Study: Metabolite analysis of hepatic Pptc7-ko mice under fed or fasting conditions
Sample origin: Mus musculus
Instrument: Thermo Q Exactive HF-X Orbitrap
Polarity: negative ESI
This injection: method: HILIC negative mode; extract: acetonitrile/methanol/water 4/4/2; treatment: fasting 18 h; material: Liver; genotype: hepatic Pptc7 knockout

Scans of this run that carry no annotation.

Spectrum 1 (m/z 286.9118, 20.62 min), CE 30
- over 30%: 232.9244

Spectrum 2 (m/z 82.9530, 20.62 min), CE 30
- over 30%: 82.9531
- up to 5%: 66.9582

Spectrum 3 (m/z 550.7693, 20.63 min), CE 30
- over 30%: 550.7692	532.7585
- 5 to 30%: 274.8806
- up to 5%: 231.8330	508.8120	542.3423	263.1012	424.8304	204.9281	104.8464

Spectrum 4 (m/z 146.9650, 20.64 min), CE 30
- over 30%: 61.9872
- 5 to 30%: 107.2883	86.3124	103.5008	71.2870	106.3476	59.4147	58.5239	92.9613	118.3415

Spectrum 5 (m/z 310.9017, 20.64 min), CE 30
- over 30%: 274.8807	292.8913
- up to 5%: 232.9243

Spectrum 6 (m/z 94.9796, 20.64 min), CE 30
- over 30%: 76.9689
- 5 to 30%: 94.9795

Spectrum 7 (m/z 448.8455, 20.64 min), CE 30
- over 30%: 412.8249
- up to 5%: 370.8683

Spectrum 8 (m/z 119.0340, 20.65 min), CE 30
- over 30%: 96.9689	60.1638	50.6018	76.6883	71.0057	77.4876

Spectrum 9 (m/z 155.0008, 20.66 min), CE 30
- over 30%: 59.0127
- up to 5%: 136.9358	58.9834

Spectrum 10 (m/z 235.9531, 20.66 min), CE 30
- over 30%: 61.9872
- up to 5%: 217.9091	59.0127	61.9557

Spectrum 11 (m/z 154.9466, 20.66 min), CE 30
- over 30%: 59.0127
- 5 to 30%: 154.9466
- up to 5%: 136.9359	58.9834

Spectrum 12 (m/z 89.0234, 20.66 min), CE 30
- over 30%: 89.0234
- up to 5%: 71.0128	60.9920	87.0078	82.0381	82.9756	52.8964

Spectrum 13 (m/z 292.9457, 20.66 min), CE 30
- over 30%: 274.8809
- 5 to 30%: 232.9244

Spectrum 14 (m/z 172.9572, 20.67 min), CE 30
- over 30%: 154.9465
- 5 to 30%: 172.9571
- up to 5%: 76.9689	136.9355

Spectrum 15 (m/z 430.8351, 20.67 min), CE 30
- over 30%: 412.8247

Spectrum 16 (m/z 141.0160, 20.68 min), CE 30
- over 30%: 59.0127
- 5 to 30%: 95.6972	96.2657	90.4845	91.7501	62.0059	61.2416	57.4891	73.6780	68.3305

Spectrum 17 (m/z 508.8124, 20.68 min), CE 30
- over 30%: 508.8124	490.8018
- 5 to 30%: 412.8242
- up to 5%: 229.8267	110.9661	121.1146	229.8146	312.7595	127.0979	220.9489

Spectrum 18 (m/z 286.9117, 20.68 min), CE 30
- over 30%: 232.9244

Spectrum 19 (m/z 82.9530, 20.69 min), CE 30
- over 30%: 82.9531
- up to 5%: 66.9581

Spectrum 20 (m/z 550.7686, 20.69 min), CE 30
- over 30%: 550.7697	532.7593
- 5 to 30%: 274.8805
- up to 5%: 508.8148	121.1202	435.8581	213.1618	513.9434	473.7135	439.9707

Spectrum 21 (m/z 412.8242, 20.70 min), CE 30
- over 30%: 412.8247
- up to 5%: 82.9531	254.9062	370.8683	314.8736

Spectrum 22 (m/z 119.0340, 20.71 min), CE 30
- over 30%: 108.8922	75.0893	70.3105	74.8332	74.1151	64.7404	113.1562	56.4016	95.7006	64.2174

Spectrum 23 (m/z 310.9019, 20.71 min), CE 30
- over 30%: 274.8808	292.8914
- up to 5%: 232.9242

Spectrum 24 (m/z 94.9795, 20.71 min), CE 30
- over 30%: 76.9689
- 5 to 30%: 94.9796

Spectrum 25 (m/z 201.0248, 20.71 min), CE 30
- over 30%: 59.0127	201.0249
- 5 to 30%: 157.0348
- up to 5%: 159.0141

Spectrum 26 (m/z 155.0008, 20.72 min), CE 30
- over 30%: 59.0127
- up to 5%: 136.9358	58.9834

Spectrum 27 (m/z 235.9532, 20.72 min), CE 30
- over 30%: 61.9873
- up to 5%: 217.9092	59.0128	61.9558

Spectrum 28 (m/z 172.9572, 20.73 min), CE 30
- over 30%: 154.9465
- 5 to 30%: 172.9572
- up to 5%: 76.9688	136.9356

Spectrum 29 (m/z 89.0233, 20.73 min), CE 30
- over 30%: 89.0234
- up to 5%: 60.9920	71.0128	87.0076	57.9525	57.9507

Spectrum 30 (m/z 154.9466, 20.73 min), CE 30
- over 30%: 59.0127
- 5 to 30%: 154.9465
- up to 5%: 136.9358

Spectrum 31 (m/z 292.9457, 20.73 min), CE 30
- over 30%: 274.8808
- 5 to 30%: 232.9243

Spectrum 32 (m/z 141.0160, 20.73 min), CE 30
- over 30%: 59.0127
- 5 to 30%: 105.1253	83.0366	58.9092

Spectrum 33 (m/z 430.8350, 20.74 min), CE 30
- over 30%: 412.8249

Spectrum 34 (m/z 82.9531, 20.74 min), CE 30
- over 30%: 82.9531
- up to 5%: 66.9581

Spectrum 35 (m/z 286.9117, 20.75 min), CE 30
- over 30%: 232.9244

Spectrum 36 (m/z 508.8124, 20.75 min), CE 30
- over 30%: 508.8126	490.8019
- 5 to 30%: 412.8245
- up to 5%: 227.1018	472.7940	300.0324	158.1884

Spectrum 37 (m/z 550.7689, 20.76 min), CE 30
- over 30%: 550.7692	532.7582
- 5 to 30%: 274.8816
- up to 5%: 508.8094	373.8670	328.2656	295.8548	428.9224	296.8221	77.9990

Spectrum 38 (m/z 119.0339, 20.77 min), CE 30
- over 30%: 95.1082	75.9092	61.9873	57.8952

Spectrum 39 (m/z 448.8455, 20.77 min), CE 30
- over 30%: 412.8247
- up to 5%: 370.8680

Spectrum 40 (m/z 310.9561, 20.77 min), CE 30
- over 30%: 274.8807	292.8913
- up to 5%: 232.9241

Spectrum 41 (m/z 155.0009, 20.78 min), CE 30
- over 30%: 59.0127
- up to 5%: 136.9358	58.9834

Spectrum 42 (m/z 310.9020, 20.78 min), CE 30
- over 30%: 274.8808	292.8914
- up to 5%: 232.9241

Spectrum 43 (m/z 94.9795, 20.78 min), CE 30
- over 30%: 76.9691
- 5 to 30%: 94.9797

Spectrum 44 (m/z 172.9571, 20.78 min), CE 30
- over 30%: 154.9465
- 5 to 30%: 172.9571
- up to 5%: 76.9688	136.9355

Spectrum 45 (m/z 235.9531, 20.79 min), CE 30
- over 30%: 61.9872
- up to 5%: 217.9090	59.0127

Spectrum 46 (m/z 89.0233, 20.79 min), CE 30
- over 30%: 89.0234
- up to 5%: 71.0129	87.0078	60.9920

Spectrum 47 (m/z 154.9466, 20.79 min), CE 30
- over 30%: 59.0127
- 5 to 30%: 154.9465
- up to 5%: 136.9357	58.9834

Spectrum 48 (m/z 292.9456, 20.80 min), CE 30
- over 30%: 274.8807
- 5 to 30%: 232.9243

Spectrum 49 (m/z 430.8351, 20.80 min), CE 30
- over 30%: 412.8249

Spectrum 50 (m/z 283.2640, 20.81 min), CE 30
- over 30%: 283.2641
- up to 5%: 201.0249

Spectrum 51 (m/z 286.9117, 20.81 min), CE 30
- over 30%: 232.9243

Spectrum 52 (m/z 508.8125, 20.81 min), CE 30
- over 30%: 508.8126	490.8019
- up to 5%: 412.8246	121.1137	356.1580

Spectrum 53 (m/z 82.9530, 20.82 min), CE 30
- over 30%: 82.9531
- up to 5%: 66.9581

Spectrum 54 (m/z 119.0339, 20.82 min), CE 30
- over 30%: 107.2890	99.3851	70.1057	110.4796	90.8527	105.7538	55.5561	52.3768	64.1942	69.4857

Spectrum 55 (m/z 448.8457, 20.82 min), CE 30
- over 30%: 412.8247
- up to 5%: 370.8675

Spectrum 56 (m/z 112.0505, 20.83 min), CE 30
- over 30%: 112.0506
- up to 5%: 68.9946	67.0712

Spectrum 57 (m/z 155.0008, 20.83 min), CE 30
- over 30%: 59.0127
- up to 5%: 136.9358	58.9834

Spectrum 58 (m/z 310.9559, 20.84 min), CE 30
- over 30%: 274.8808	292.8914
- up to 5%: 232.9244

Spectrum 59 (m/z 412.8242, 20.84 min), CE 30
- over 30%: 412.8248
- up to 5%: 82.9530	254.9066

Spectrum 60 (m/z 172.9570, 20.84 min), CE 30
- over 30%: 154.9465
- 5 to 30%: 172.9572
